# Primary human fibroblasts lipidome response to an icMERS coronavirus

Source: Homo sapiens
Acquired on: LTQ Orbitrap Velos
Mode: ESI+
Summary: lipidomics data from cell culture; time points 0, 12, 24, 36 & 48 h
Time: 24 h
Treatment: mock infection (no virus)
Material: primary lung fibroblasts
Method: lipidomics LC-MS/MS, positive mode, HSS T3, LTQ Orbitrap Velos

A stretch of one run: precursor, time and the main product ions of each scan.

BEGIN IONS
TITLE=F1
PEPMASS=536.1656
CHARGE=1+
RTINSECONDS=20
147.066 9
149.045 53
167.054 12
221.086 16
281.051 90
299.061 100
341.015 16
344.976 22
359.028 18
415.037 62
END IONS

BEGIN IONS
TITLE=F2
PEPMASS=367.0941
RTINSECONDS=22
184.990 9
285.160 19
308.148 10
309.056 100
321.306 12
323.173 23
339.180 14
340.070 64
349.277 33
350.158 11
END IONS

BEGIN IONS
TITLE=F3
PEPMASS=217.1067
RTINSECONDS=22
111.031 15
119.121 10
128.985 17
155.015 39
156.935 15
158.086 16
173.127 77
185.208 13
199.174 100
200.102 16
END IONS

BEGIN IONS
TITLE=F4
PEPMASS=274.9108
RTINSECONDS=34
79.061 17
112.142 8
128.864 26
189.924 9
191.213 13
196.211 11
233.125 11
233.784 9
237.023 26
257.059 100
END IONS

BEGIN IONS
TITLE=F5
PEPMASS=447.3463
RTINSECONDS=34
141.076 37
288.186 10
289.249 38
307.240 17
329.135 11
387.033 15
404.965 11
429.006 13
430.226 19
431.207 100
END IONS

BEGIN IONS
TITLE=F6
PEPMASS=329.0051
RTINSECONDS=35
174.934 20
177.148 6
181.058 6
209.137 9
250.985 48
252.990 100
269.081 6
271.076 6
311.181 19
312.259 12
END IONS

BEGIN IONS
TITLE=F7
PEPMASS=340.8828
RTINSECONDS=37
94.915 34
128.914 44
181.021 24
195.140 27
255.806 35
256.925 30
281.049 81
323.348 100
324.158 35
331.737 60
END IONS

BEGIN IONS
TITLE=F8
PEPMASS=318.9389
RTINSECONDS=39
206.973 7
234.939 20
236.805 8
258.871 8
260.084 8
275.079 10
275.861 9
300.150 22
300.934 100
301.868 11
END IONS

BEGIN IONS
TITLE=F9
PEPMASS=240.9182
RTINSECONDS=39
123.086 9
125.126 14
137.103 16
177.065 10
181.056 62
195.157 11
205.256 39
211.832 10
222.996 100
224.054 15
END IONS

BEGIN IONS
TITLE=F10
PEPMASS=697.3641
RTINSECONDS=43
601.711 18
612.134 13
614.079 16
624.917 9
643.357 5
652.452 12
677.785 23
678.785 17
680.201 100
END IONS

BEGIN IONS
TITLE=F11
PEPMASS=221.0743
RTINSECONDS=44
95.129 7
109.147 26
161.105 16
162.967 14
175.046 9
179.185 40
179.833 17
189.098 17
203.108 100
203.805 18
END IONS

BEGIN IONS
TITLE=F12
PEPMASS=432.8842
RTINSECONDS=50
210.969 24
293.290 18
318.925 38
321.010 100
322.926 83
369.292 17
370.095 24
372.996 21
415.282 93
416.357 29
END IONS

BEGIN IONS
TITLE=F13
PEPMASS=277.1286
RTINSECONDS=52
123.009 12
136.101 12
139.005 19
171.093 21
203.138 100
217.873 39
231.188 26
241.017 17
258.302 27
259.133 41
END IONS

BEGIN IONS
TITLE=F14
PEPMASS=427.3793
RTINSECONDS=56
111.024 11
129.019 12
185.137 10
203.164 7
269.137 100
287.256 19
315.248 28
328.943 7
409.024 11
410.294 7
END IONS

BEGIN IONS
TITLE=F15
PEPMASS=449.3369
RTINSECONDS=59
301.017 26
343.353 27
386.352 25
389.343 34
413.220 26
423.011 41
431.147 62
432.077 80
433.185 100
441.002 29
END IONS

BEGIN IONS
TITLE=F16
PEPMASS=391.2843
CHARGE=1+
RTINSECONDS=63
71.060 9
113.130 31
148.951 89
166.990 23
260.025 7
261.058 20
277.867 4
279.139 100
347.141 4
373.232 3
END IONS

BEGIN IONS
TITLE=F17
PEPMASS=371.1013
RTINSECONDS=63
128.970 10
147.192 9
199.121 5
241.255 16
259.212 47
279.053 6
305.341 5
311.068 6
353.181 7
355.147 100
END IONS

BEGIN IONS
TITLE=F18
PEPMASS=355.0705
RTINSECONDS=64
176.171 38
230.293 81
255.270 58
267.099 62
270.022 38
309.319 39
311.115 53
318.932 34
325.115 100
332.029 30
END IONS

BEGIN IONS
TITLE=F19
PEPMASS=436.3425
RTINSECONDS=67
321.793 6
322.947 9
323.983 8
351.109 11
377.281 12
390.756 6
391.403 100
392.035 6
418.691 24
419.332 14
END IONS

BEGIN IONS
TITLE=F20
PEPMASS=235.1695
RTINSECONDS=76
119.026 8
129.000 31
137.141 20
145.017 6
165.068 16
167.037 12
179.064 57
217.213 100
END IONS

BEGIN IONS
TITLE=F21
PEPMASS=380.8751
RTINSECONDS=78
182.038 15
296.048 17
298.899 23
321.210 51
322.970 17
337.965 23
345.232 91
355.034 41
362.425 42
363.191 100
END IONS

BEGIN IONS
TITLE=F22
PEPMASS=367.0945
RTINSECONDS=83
109.110 4
253.253 3
269.090 8
284.969 7
308.268 12
309.099 100
331.382 3
340.109 30
341.093 10
349.156 22
END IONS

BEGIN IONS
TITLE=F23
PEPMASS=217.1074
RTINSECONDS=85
119.123 4
155.134 76
157.176 10
157.901 10
161.171 7
173.096 100
175.172 10
176.015 10
199.084 82
200.131 11
END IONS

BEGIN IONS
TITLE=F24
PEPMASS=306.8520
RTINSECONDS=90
123.059 28
148.949 22
179.182 19
196.992 21
247.073 21
248.245 18
262.906 20
265.962 19
271.142 44
289.123 100
END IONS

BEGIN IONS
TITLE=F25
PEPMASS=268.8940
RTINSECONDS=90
109.020 11
195.124 13
205.145 19
213.083 7
223.176 9
228.291 6
233.180 49
250.081 14
251.257 100
252.109 12
END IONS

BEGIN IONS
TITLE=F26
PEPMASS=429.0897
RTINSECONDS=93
270.288 6
318.971 83
319.874 7
341.019 100
346.873 7
358.999 43
371.019 8
385.181 14
411.220 23
412.241 6
END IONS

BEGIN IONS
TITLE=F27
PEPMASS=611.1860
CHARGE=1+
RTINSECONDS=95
221.121 5
281.074 8
355.121 42
356.085 100
357.194 9
400.181 6
567.067 14
580.016 13
593.029 12
594.184 15
END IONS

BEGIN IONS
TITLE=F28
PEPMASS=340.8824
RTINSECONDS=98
133.160 31
177.074 21
209.100 22
235.189 33
237.032 29
280.965 89
297.926 30
305.329 24
323.075 100
325.150 28
END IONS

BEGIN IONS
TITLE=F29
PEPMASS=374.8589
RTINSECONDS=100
178.961 9
234.092 17
276.936 15
286.196 13
314.966 26
330.888 10
339.192 13
347.281 14
356.945 100
358.097 29
END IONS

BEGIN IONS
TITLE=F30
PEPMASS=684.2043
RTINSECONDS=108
281.181 5
285.184 5
341.088 12
355.145 31
429.153 100
560.371 9
586.668 5
607.531 6
625.172 5
640.072 5
END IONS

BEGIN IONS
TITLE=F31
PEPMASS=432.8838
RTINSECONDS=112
318.936 12
320.949 68
323.050 71
345.108 10
348.175 10
373.064 9
376.126 11
388.693 14
393.106 11
415.264 100
END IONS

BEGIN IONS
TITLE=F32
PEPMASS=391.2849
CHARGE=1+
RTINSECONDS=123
71.034 14
113.053 28
148.955 100
167.038 18
261.054 12
279.134 100
307.030 3
328.904 4
355.182 3
373.064 4
END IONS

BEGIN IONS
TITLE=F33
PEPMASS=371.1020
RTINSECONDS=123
129.063 13
147.047 16
241.207 13
259.155 23
288.251 3
326.282 5
326.895 4
339.239 3
352.825 6
355.154 100
END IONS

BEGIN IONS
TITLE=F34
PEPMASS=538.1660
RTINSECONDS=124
281.190 10
283.050 24
462.970 9
495.027 10
505.199 55
505.820 14
512.855 15
519.980 10
521.166 100
529.053 8
END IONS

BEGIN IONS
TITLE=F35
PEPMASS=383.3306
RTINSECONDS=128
185.071 13
189.162 13
239.195 33
247.288 30
309.674 12
320.241 13
323.005 30
337.975 12
365.344 100
366.105 17
END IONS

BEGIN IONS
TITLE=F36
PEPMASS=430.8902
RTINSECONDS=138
208.843 14
210.982 10
319.062 32
320.982 100
342.073 16
343.045 18
361.099 15
370.714 9
387.065 11
413.117 15
END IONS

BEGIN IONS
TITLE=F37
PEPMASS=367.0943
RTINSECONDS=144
102.850 4
191.166 5
233.264 3
307.299 6
309.003 100
323.046 5
339.419 6
340.126 26
349.376 15
350.147 10
END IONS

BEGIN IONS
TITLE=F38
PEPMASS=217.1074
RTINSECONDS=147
111.020 4
155.056 33
157.048 15
158.140 12
161.138 4
173.038 46
175.110 4
176.086 11
185.159 4
199.075 100
END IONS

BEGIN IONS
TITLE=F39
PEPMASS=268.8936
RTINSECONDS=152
128.896 6
149.138 5
163.050 5
171.122 16
180.955 5
195.229 14
223.047 12
225.219 7
233.230 28
251.259 100
END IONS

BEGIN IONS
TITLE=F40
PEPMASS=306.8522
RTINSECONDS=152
119.907 21
140.999 8
148.168 12
163.047 12
170.162 11
183.238 10
247.074 24
262.985 22
265.259 12
289.196 100
END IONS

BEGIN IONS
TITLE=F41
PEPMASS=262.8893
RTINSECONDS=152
128.837 15
132.153 54
164.904 100
175.162 12
193.103 21
204.926 12
221.101 26
236.172 22
244.193 16
245.149 56
END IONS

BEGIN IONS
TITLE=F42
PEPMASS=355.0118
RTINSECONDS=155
103.995 10
181.109 12
208.192 9
225.264 9
267.204 11
293.254 27
294.966 24
329.232 8
337.027 100
339.055 9
END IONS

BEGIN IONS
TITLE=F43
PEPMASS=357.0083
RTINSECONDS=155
177.028 29
223.202 19
245.217 28
251.315 16
269.097 32
295.132 23
311.250 26
312.191 19
313.950 29
339.044 100
END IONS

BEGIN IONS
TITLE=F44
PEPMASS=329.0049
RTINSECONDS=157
175.126 7
209.068 12
244.909 3
250.997 57
253.007 100
269.165 5
283.199 3
293.203 5
294.189 3
311.272 16
END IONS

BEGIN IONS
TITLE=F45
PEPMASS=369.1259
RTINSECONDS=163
160.043 30
161.046 17
162.038 100
208.097 13
217.064 8
218.068 8
219.059 34
222.037 12
337.103 36
369.127 12
END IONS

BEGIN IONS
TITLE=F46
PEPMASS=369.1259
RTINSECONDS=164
160.039 76
161.035 52
162.028 100
208.117 24
209.113 13
210.089 5
233.077 4
234.068 6
336.191 14
337.176 24
END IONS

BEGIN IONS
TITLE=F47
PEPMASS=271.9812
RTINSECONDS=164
89.976 99
116.081 11
174.168 22
198.147 9
216.037 10
226.052 41
227.077 20
236.232 17
254.209 100
255.097 34
END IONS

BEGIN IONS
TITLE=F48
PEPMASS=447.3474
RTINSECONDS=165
141.159 22
289.316 26
307.302 12
384.277 31
402.221 100
403.460 12
415.380 16
429.311 53
430.258 69
431.145 42
END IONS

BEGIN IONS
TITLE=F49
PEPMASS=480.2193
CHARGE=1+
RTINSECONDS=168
218.031 8
261.887 6
263.107 100
417.294 6
432.995 4
433.710 9
435.270 64
448.391 3
462.499 7
463.350 5
END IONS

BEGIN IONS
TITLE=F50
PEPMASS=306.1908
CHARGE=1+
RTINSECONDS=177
107.076 3
110.896 3
115.075 7
126.001 3
141.828 3
174.038 100
251.842 2
277.992 3
END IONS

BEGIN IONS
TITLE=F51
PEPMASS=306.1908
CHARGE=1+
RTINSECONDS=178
115.075 16
125.053 14
143.057 19
165.071 13
215.190 14
232.215 48
243.124 77
261.204 29
288.172 100
289.230 49
END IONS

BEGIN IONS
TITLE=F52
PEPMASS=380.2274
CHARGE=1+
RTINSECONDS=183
101.039 11
112.939 14
167.106 10
299.229 12
306.220 32
317.119 25
335.264 27
348.251 12
362.183 100
363.264 18
END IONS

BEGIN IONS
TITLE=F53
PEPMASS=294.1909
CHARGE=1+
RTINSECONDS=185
99.093 8
101.000 43
121.074 17
123.009 47
181.089 28
220.174 29
231.102 97
259.140 6
276.185 100
277.225 15
END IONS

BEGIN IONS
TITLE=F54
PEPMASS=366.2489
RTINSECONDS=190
101.060 5
113.915 6
122.961 7
159.987 100
208.057 18
232.094 14
303.286 12
321.349 4
335.210 23
348.290 11
END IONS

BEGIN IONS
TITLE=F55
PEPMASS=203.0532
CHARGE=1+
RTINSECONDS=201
81.053 24
102.926 48
118.050 26
142.128 77
143.983 44
150.149 22
171.001 53
171.971 22
185.144 86
186.042 100
END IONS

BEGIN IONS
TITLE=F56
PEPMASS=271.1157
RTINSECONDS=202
123.042 18
125.021 5
128.953 50
136.062 3
137.058 13
140.143 3
181.083 2
197.079 46
254.825 3
271.115 100
END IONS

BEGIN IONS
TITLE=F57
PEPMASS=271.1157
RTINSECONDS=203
113.042 7
123.073 19
125.029 9
137.000 53
179.201 10
197.132 100
211.083 12
225.747 8
239.134 8
254.241 10
END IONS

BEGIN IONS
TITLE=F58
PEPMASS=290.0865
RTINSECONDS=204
74.095 65
106.068 21
107.049 24
161.066 30
211.035 29
227.206 60
245.256 39
255.144 28
272.303 77
273.206 100
END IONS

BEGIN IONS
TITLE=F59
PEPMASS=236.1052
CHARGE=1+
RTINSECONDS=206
97.088 25
128.954 2
129.957 2
150.032 3
177.055 3
178.063 58
179.106 4
190.064 2
219.102 37
236.105 100
END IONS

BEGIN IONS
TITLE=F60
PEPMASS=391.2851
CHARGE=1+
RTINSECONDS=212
71.081 13
113.030 30
148.893 100
166.936 24
244.938 2
261.115 29
278.266 4
279.194 89
311.136 2
373.137 4
END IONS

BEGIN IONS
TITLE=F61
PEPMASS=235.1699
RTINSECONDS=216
125.165 8
130.995 6
177.192 10
179.137 29
191.103 13
203.182 11
207.203 11
217.174 100
217.980 18
219.179 22
END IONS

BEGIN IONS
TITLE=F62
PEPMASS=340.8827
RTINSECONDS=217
140.123 7
153.139 10
162.035 6
178.193 6
203.122 6
224.929 7
273.117 9
283.029 7
309.265 25
322.928 100
END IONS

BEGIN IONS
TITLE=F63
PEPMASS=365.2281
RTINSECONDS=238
221.197 13
239.212 20
252.196 12
277.173 17
291.313 14
297.168 12
307.217 22
312.341 12
347.365 100
348.194 27
END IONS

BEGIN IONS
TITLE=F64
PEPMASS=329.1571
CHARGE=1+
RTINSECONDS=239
123.018 14
137.066 27
181.025 23
183.024 27
195.066 22
197.042 46
239.090 8
251.092 10
252.988 15
255.115 100
END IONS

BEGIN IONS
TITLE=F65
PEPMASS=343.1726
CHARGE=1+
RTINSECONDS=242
122.970 20
136.986 13
181.154 15
182.986 13
194.933 29
211.009 35
255.128 100
269.170 35
283.301 22
325.320 11
END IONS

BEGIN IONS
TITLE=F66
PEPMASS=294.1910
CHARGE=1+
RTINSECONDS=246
101.033 32
121.136 17
123.007 30
131.036 9
181.189 23
220.183 33
231.086 100
249.200 9
276.194 89
277.190 19
END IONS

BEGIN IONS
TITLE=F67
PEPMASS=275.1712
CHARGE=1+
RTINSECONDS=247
59.018 100
141.029 6
153.088 8
199.120 6
215.106 9
217.126 9
232.010 4
240.270 15
257.222 29
258.184 35
END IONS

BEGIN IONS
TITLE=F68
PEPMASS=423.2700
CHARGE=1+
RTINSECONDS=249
125.087 20
303.228 17
347.235 19
363.231 22
365.150 56
377.381 25
379.437 26
405.478 100
406.384 31
415.032 26
END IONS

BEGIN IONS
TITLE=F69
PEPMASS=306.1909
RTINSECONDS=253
169.141 29
185.068 20
187.038 100
225.223 20
232.170 41
243.005 58
246.079 30
247.208 19
288.153 61
289.156 68
END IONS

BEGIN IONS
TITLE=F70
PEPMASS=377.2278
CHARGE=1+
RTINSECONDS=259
256.170 18
297.119 19
303.228 28
313.311 22
314.161 35
317.057 31
319.195 21
331.257 30
332.209 27
359.150 100
END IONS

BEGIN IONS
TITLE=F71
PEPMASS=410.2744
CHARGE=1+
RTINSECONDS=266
95.089 20
97.027 28
122.969 51
141.024 25
215.142 23
295.262 39
329.207 54
347.089 30
392.286 100
393.341 20
END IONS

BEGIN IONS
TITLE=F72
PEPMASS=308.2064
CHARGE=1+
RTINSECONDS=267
97.068 13
100.987 43
123.111 25
234.175 17
245.147 14
263.039 12
272.273 11
273.239 24
290.214 100
291.160 28
END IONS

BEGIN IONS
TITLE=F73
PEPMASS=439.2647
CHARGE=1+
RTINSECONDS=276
351.301 24
365.350 22
366.421 22
379.297 77
381.303 55
383.169 34
394.326 47
395.255 37
421.308 100
422.330 46
END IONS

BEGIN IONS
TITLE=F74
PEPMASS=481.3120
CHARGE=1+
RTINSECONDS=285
157.050 43
215.225 15
353.218 21
369.328 72
387.361 53
397.256 27
405.341 100
423.308 81
462.865 13
463.549 40
END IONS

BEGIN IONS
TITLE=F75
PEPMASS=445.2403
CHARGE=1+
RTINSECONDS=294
181.151 29
195.127 66
253.222 59
297.275 13
311.247 47
313.201 33
371.270 100
385.435 29
427.348 11
429.186 86
END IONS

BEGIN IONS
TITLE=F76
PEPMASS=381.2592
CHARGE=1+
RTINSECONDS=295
209.135 22
233.195 21
307.238 32
321.285 41
323.235 20
336.284 44
345.373 21
353.375 21
363.334 100
364.213 24
END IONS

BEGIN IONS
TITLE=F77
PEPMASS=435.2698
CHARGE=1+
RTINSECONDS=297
229.141 18
269.161 19
322.982 55
324.977 20
351.213 89
361.280 19
389.325 100
390.351 57
391.089 22
417.374 49
END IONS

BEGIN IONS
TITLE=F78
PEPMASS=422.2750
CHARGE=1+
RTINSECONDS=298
111.037 20
123.077 25
125.012 18
153.052 15
325.327 39
341.271 17
359.289 30
377.358 29
404.349 100
405.272 26
END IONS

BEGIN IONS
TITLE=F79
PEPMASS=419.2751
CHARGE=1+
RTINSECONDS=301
213.026 25
271.154 38
275.177 31
309.234 24
335.153 26
345.150 100
356.344 36
363.143 40
374.323 44
401.243 50
END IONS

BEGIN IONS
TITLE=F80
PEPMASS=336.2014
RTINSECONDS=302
99.082 13
101.135 9
113.016 10
123.074 9
139.049 9
178.176 12
213.174 9
262.271 15
273.144 55
318.241 100
END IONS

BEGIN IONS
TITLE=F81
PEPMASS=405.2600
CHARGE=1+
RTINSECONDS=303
123.085 3
225.189 4
304.216 100
305.243 3
309.308 10
322.234 4
325.213 12
343.274 17
388.368 10
389.336 3
END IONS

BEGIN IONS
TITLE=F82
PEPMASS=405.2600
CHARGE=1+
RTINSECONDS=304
238.182 15
285.313 21
304.271 100
342.315 41
345.343 16
347.235 18
349.319 26
387.282 63
388.388 39
394.243 15
END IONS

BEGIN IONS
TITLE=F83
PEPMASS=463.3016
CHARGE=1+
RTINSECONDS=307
123.049 34
305.210 82
332.185 31
389.340 27
400.294 39
403.302 35
405.409 38
418.720 28
419.331 38
446.304 100
END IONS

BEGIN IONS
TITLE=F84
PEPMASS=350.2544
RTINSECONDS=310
110.977 21
191.019 16
238.298 27
287.237 100
290.270 22
292.298 46
293.288 22
306.187 25
311.181 19
332.371 60
END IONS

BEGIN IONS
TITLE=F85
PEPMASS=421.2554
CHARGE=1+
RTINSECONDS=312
88.039 33
102.137 22
259.155 30
300.175 28
358.194 39
361.054 53
363.256 54
376.298 99
403.223 100
404.194 85
END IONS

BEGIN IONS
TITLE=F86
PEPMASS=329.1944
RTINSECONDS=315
98.984 88
118.971 27
128.954 10
139.073 9
174.992 20
181.083 9
197.115 11
226.884 11
255.136 13
329.194 100
END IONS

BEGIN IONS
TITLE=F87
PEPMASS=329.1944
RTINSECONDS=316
174.946 16
181.093 19
197.097 15
211.086 13
250.984 43
252.927 100
255.048 11
269.154 19
311.169 66
312.179 12
END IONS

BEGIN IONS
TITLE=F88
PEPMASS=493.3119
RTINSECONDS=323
305.290 26
333.297 25
405.307 29
408.307 37
414.411 45
417.316 24
433.352 53
435.337 41
459.719 27
475.456 100
END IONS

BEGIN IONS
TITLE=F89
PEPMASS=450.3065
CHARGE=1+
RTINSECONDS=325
134.918 25
137.091 23
329.293 29
353.329 27
369.221 44
387.230 61
390.367 27
405.379 36
432.344 100
433.314 51
END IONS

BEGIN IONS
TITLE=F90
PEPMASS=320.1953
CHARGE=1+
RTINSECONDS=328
99.098 18
157.071 22
195.118 16
227.148 19
234.839 19
246.222 18
260.162 17
285.224 17
302.230 69
303.246 100
END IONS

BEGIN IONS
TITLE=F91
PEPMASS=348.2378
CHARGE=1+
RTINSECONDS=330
113.029 46
127.032 40
134.988 36
185.131 68
197.133 37
235.072 49
264.125 42
303.321 41
306.348 37
330.393 100
END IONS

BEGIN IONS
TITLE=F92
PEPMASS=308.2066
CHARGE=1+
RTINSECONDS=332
180.169 26
224.154 27
248.180 22
249.174 34
251.209 23
253.083 21
257.227 22
263.012 48
290.222 100
291.224 43
END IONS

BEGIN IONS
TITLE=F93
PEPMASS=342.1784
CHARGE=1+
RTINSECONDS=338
154.012 6
256.165 6
261.209 5
279.180 6
297.232 39
311.041 7
324.280 24
325.156 18
327.356 6
342.183 100
END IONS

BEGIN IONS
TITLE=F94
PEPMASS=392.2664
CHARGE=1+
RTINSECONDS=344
103.920 3
113.060 6
123.080 6
128.954 5
149.023 20
150.027 9
292.202 100
307.211 11
308.216 17
374.266 6
END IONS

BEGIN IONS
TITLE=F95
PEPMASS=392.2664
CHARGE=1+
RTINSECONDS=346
113.063 9
123.122 5
148.929 15
150.049 5
279.220 6
280.183 8
292.201 100
329.307 11
374.296 27
375.239 6
END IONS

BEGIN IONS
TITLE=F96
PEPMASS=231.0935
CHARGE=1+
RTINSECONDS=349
147.080 2
149.060 4
161.096 2
175.015 2
175.075 5
175.112 3
189.090 2
203.070 3
203.107 4
231.093 100
END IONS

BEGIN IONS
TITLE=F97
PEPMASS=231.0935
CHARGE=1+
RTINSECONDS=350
85.049 11
161.163 16
173.095 20
174.931 100
176.073 7
189.089 37
199.116 17
203.030 97
213.087 37
214.249 21
END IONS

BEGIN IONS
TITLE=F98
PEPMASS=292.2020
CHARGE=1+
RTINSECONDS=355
113.039 2
149.983 2
208.213 4
209.151 39
214.167 3
218.080 11
247.158 10
274.182 39
275.236 14
292.200 100
END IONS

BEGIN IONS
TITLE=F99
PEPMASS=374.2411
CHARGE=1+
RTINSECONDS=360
253.228 34
291.122 73
292.072 26
300.297 32
311.253 97
314.326 26
328.654 27
329.321 100
356.244 99
357.347 71
END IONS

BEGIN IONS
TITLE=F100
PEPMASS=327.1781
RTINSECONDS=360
98.984 70
123.041 11
174.992 29
177.088 17
197.078 9
221.115 10
235.131 11
239.126 9
253.141 24
327.179 100
END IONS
